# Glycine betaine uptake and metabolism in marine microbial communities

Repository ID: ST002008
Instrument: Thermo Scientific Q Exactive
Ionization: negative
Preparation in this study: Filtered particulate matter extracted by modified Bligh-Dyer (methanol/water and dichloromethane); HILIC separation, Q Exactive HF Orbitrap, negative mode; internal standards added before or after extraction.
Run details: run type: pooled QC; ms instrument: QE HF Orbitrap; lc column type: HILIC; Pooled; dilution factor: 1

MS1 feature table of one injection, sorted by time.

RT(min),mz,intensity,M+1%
12.20,348.8701,1.0e5,-
12.22,60.9737,1.5e5,-
12.24,60.9822,5.1e5,-
12.27,227.9922,2.1e5,-
12.29,346.8724,1.4e5,-
12.29,88.0028,1.3e5,-
12.29,256.9468,1.2e5,-
12.29,87.0188,8.4e4,-
12.30,214.0484,4.9e5,-
12.30,60.9667,2.1e5,-
12.30,256.9115,1.1e5,-
12.30,129.0184,9.9e4,-
12.32,112.9981,1.3e5,-
12.32,146.0239,1.2e5,-
12.32,274.9095,1.1e5,-
12.37,72.0079,1.4e5,-
12.38,80.9156,1.5e5,-
12.40,132.0293,3.4e5,-
12.43,68.0130,5.3e5,-
12.43,82.0287,4.5e5,-
12.43,157.0511,2.6e5,-
12.43,108.0192,2.1e5,-
12.43,116.9334,1.1e5,-
12.45,61.0170,2.7e5,-
12.45,115.0391,1.3e5,-
12.45,198.9557,1.2e5,-
12.45,245.9139,1.0e5,-
12.46,60.8696,6.6e5,-
12.46,73.0283,2.9e5,-
12.46,186.0781,2.0e5,-
12.46,88.0029,1.4e5,-
12.49,77.0534,3.0e5,-
12.49,80.0105,1.3e5,-
12.51,61.0270,3.8e5,-
12.51,348.8699,1.1e5,-
12.53,171.0154,5.7e5,-
12.53,147.0290,5.2e5,-
12.53,156.9423,2.9e5,-
12.54,145.0134,1.7e5,-
12.54,314.8817,9.5e4,-
12.56,132.9834,5.1e5,-
12.56,61.9985,1.9e5,-
12.56,286.8888,9.3e4,-
12.59,78.9177,1.5e5,-
12.62,101.0233,2.4e5,-
12.62,92.0494,2.0e5,-
12.65,116.9275,4.8e5,-
12.65,171.0058,2.1e5,-
12.67,210.0592,2.1e5,-
12.69,120.0557,6.7e5,-
12.69,107.0240,6.3e5,-
12.69,105.0447,6.3e5,-
12.69,171.0669,6.2e5,-
12.69,157.0512,6.2e5,-
12.69,122.0349,6.0e5,-
12.69,159.0669,5.9e5,-
12.69,123.0553,5.9e5,-
12.69,82.0399,5.8e5,-
12.69,175.0618,5.8e5,-
12.69,133.0510,5.7e5,-
12.69,110.0349,5.6e5,-
12.69,150.0665,5.6e5,-
12.69,186.0780,5.5e5,-
12.69,118.0400,5.3e5,-
12.69,124.0507,4.6e5,-
12.69,147.0667,4.4e5,-
12.69,111.0553,3.9e5,-
12.69,189.0776,3.8e5,-
12.69,162.0665,3.7e5,-
12.69,97.0396,3.7e5,-
12.69,177.0775,3.6e5,-
12.69,149.0460,3.3e5,-
12.69,93.0082,3.2e5,-
12.69,121.0397,2.8e5,-
12.69,202.0732,2.8e5,-
12.69,144.0558,2.6e5,-
12.69,187.0619,2.6e5,-
12.69,160.0509,2.2e5,-
12.69,190.0732,2.0e5,-
12.69,213.0888,2.0e5,-
12.69,173.0461,2.0e5,-
12.69,114.0186,1.8e5,-
12.69,74.0235,1.8e5,-
12.69,204.0888,1.7e5,-
12.69,146.0351,1.7e5,-
12.69,115.0391,1.5e5,-
12.70,125.8990,1.2e5,-
12.72,181.0137,2.1e5,-
12.72,256.9468,9.0e4,-
12.73,61.0169,3.2e5,-
12.73,84.0079,2.2e5,-
12.73,375.1189,1.8e5,-
12.73,112.9982,1.3e5,-
12.73,129.0912,1.2e5,-
12.73,348.8701,9.8e4,-
12.75,60.9567,3.8e5,-
12.77,60.9800,4.8e5,-
12.77,375.1315,1.6e5,-
12.78,352.1464,5.2e5,-
12.78,227.9876,1.6e5,-
12.78,76.9688,1.2e5,-
12.80,60.9737,1.4e5,-
12.80,416.1452,1.1e5,-
12.81,60.9666,3.6e5,-
12.81,173.0826,2.4e5,-
12.81,210.0783,1.4e5,-
12.83,141.0005,1.6e5,-
12.84,93.0334,2.7e5,-
12.84,114.0186,1.9e5,-
12.84,198.0781,1.8e5,-
12.84,184.0622,1.3e5,-
12.86,112.9845,1.4e5,-
12.88,138.0664,2.1e5,-
12.88,191.9753,6.8e4,-
12.89,60.8696,6.7e5,-
12.89,163.0618,6.5e5,-
12.89,108.0192,6.2e5,-
12.89,159.0668,4.5e5,-
12.89,95.0240,3.8e5,-
12.89,90.0086,3.2e5,-
12.89,186.0781,3.1e5,-
12.89,111.0553,3.0e5,-
12.89,99.0189,2.5e5,-
12.89,97.0396,2.1e5,-
12.89,144.0558,1.9e5,-
12.89,96.0080,1.9e5,-
12.89,246.9301,1.7e5,-
12.89,202.0731,1.6e5,-
12.92,121.0285,6.4e5,-
12.92,82.0287,6.1e5,-
12.92,214.9335,2.0e5,-
12.92,137.0348,1.7e5,-
12.92,172.0623,1.6e5,-
12.92,78.9176,1.5e5,-
12.92,134.0715,1.4e5,-
12.92,96.0556,1.0e5,-
12.94,337.9065,5.3e5,-
12.94,114.9352,2.5e5,-
12.94,116.9334,1.7e5,-
12.94,346.8724,1.3e5,-
12.97,80.9156,1.7e5,-
12.99,103.0026,5.1e5,-
12.99,256.9469,1.3e5,-
12.99,293.1761,9.0e4,-
13.00,198.9558,1.4e5,-
13.02,115.0026,1.2e5,-
13.03,61.0270,3.2e5,-
13.03,74.0235,2.4e5,-
13.05,60.9670,2.9e5,-
13.05,199.1699,9.0e4,-
13.06,265.9104,1.6e5,-
13.08,180.9575,3.6e5,-
13.08,174.9737,1.2e5,-
13.08,192.9721,1.0e5,-
13.08,96.0080,9.8e4,-
13.10,61.9985,2.8e5,-
13.10,61.0049,2.4e5,-
13.10,166.0537,1.8e5,-
13.10,322.9193,1.3e5,-
13.11,80.0106,1.2e5,-
13.13,339.9047,2.0e5,-
13.13,213.0737,1.5e5,-
13.13,125.8991,1.4e5,-
13.13,102.0549,1.2e5,-
13.13,85.0283,9.9e4,-
13.14,97.0396,9.6e4,-
13.16,140.9647,3.8e5,-
13.16,256.9112,1.8e5,-
13.16,112.9981,1.2e5,-
13.16,346.8730,1.1e5,-
13.17,214.0807,2.2e5,-
13.17,90.0086,2.0e5,-
13.17,129.0912,1.2e5,-
13.21,130.0401,6.2e5,-
13.21,120.0557,6.1e5,-
13.21,148.0508,5.7e5,-
13.21,122.0349,5.6e5,-
13.21,92.0243,5.2e5,-
13.21,136.0506,5.2e5,-
13.21,134.0351,4.9e5,-
13.21,105.0447,4.9e5,-
13.21,131.0354,4.6e5,-
13.21,163.0617,4.4e5,-
13.21,150.0665,4.2e5,-
13.21,162.0666,3.6e5,-
13.21,175.0620,3.3e5,-
13.21,95.0240,3.0e5,-
13.21,147.0667,2.7e5,-
13.21,99.0189,2.5e5,-
13.21,138.0663,2.1e5,-
13.21,189.0777,2.0e5,-
13.21,177.0775,1.9e5,-
13.21,173.0461,1.8e5,-
13.21,266.4112,9.9e4,-
13.22,107.0240,2.5e5,-
13.22,198.0781,1.5e5,-
13.22,134.0715,1.3e5,-
13.22,76.9688,1.2e5,-
13.22,101.0233,1.0e5,-
13.24,222.9298,1.4e5,-
